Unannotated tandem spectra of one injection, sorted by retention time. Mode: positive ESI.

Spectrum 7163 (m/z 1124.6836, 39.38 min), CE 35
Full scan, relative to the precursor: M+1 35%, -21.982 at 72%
strong (>30%): 1065.6542 1066.6292
medium (5-30%): 994.6101 995.6240 1105.6136 1106.6086

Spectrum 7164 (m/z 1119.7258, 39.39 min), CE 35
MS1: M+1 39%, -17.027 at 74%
strong (>30%): 632.2943 750.1313 962.6823 1075.5333 1091.6742 1092.8619 1101.8424
medium (5-30%): 372.2837 1061.6190 1088.3145

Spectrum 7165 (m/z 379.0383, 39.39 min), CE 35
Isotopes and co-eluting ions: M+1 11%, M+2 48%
strong (>30%): 310.0583 310.9648

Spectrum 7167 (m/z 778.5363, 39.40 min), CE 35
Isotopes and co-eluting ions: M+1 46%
strong (>30%): 500.2788 518.3218
medium (5-30%): 595.2744 666.4554 680.1094 693.2609 735.3077 751.7839
weak (<5%): 700.7801

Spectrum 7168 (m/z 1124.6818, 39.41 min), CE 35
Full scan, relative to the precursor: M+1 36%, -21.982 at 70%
strong (>30%): 1065.6846 1066.6394
medium (5-30%): 994.5582 995.6716 1105.6166 1106.6265
weak (<5%): 1096.6562

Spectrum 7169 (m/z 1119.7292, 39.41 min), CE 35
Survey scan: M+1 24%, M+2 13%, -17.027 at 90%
strong (>30%): 552.1978 621.1593 877.9572 1091.7716 1101.1622
medium (5-30%): 632.4093 777.6870 894.5446 958.6621 1008.5251

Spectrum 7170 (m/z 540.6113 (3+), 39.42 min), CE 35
strong (>30%): 497.6190 511.9639 520.4914 522.4188 523.0833 808.3284
medium (5-30%): 241.3490 407.3140 505.4032 626.5922

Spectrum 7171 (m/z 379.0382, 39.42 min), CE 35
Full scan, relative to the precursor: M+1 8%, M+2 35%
strong (>30%): 310.0071 311.0191

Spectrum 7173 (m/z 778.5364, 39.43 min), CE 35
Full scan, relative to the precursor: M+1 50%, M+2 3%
strong (>30%): 500.3471 518.4196 680.2772
medium (5-30%): 603.1370 665.2344 681.6028 728.1379 750.6542 760.4918 766.3155

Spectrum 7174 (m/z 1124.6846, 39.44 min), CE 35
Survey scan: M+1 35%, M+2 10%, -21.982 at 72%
strong (>30%): 1065.6077 1066.6078
medium (5-30%): 994.5579 995.6094 1105.6973 1106.6715
weak (<5%): 1038.6433

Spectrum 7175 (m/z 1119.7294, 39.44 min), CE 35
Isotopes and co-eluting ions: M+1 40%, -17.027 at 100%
strong (>30%): 533.1310 568.7054 583.2447 659.7391 667.4095 744.0341 893.5212 957.2960 1076.7506 1089.7214

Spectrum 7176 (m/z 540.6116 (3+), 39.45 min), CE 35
strong (>30%): 736.2944 736.8976
medium (5-30%): 404.9695 491.5025 497.7656 509.9571 526.0320 680.1392
weak (<5%): 498.4903 737.9872

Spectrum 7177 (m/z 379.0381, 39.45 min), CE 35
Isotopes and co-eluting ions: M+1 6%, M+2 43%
strong (>30%): 310.9372
medium (5-30%): 309.9604

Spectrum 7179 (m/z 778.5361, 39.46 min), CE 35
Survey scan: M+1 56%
strong (>30%): 500.3666 518.3234
medium (5-30%): 632.6494 646.8090 665.5418 666.6905 680.6680 722.5942 742.1755 759.4654

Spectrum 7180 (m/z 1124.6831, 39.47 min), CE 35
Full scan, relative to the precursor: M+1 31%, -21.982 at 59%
strong (>30%): 1065.6499 1066.6156
medium (5-30%): 995.5964 1105.7206 1106.6541

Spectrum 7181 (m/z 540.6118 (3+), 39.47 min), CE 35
strong (>30%): 232.4532 327.2034 360.2366 369.3025 409.2832 441.8788 461.2642 524.0654 736.4858 812.6482

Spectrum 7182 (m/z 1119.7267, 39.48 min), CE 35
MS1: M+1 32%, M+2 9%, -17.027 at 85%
strong (>30%): 524.1594 777.5034 907.7408 985.3733 1005.4515 1008.6082 1017.4111 1044.4106 1061.5703 1074.2349

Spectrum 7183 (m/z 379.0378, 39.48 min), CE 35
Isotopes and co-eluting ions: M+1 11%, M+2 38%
strong (>30%): 310.0585 310.9825

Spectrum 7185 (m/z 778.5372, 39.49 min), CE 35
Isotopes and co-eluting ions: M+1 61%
strong (>30%): 500.3373
medium (5-30%): 447.4421 518.3873 536.5616 572.5692 595.6234 605.2390 606.0523 700.6733 760.0188

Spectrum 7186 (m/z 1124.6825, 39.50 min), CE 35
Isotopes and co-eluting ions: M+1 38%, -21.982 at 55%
strong (>30%): 1065.6986 1066.6536
medium (5-30%): 994.6541 995.6309 1105.8029 1106.6608

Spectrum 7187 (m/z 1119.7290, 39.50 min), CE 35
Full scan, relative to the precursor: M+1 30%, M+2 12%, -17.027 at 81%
strong (>30%): 524.3516 745.4517 761.7556 896.4279 1008.9116 1075.7246 1090.8719 1091.7588 1101.5588
medium (5-30%): 736.6064

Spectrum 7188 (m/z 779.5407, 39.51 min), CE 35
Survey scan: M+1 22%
strong (>30%): 500.2885 501.3546 518.3044 666.7582
medium (5-30%): 355.0578 559.5943 595.6044 663.8627 693.1517 733.2221

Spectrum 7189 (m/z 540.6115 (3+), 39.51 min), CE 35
strong (>30%): 510.0875 522.6739 736.5377
medium (5-30%): 405.4527 435.5634 451.2988 459.3268 475.1906 477.7589 523.4708

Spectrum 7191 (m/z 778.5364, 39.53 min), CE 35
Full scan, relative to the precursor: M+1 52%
strong (>30%): 500.3479
medium (5-30%): 438.9362 444.8127 450.9593 495.3346 517.6255 518.4791 646.3077 662.5649 760.2632

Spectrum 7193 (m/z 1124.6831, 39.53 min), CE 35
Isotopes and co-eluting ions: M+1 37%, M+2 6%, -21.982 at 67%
strong (>30%): 1065.6636 1066.6343
medium (5-30%): 995.5906 1105.6384 1106.6454

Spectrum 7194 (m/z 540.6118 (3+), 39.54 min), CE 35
strong (>30%): 251.2163 275.2337 281.2343 378.9796 393.1870 462.3123 468.8918 479.1666 522.7123 736.8522

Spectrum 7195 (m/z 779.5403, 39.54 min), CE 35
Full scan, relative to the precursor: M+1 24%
strong (>30%): 374.0293 501.4500 519.5482 556.7890 596.0864 644.3592 681.4531 743.6855
medium (5-30%): 504.7730 667.8204

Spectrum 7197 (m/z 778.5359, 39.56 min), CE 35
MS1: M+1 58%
strong (>30%): 500.3240 518.5947 745.8364 760.5135
medium (5-30%): 280.2404 566.1902 604.7322 647.5108 666.6947 720.3150

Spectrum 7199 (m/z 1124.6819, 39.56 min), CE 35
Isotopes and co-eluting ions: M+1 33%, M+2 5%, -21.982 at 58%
strong (>30%): 1065.6395 1066.6035
medium (5-30%): 994.5928 995.5773 1105.6613 1106.6760
weak (<5%): 1038.6915

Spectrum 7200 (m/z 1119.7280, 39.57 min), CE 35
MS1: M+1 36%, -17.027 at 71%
strong (>30%): 482.2858 486.4831 558.5185 652.3991 834.3059 837.9006 877.1737 962.3275 1100.6335 1101.4431

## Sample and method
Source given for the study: Brassica oleracea var. capitata
MS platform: LTQ-FT (Thermo Fisher Scientific)
Sample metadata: cultivar: T-767; organism: Brassica oleracea var. capitata; tissue: leaf
Data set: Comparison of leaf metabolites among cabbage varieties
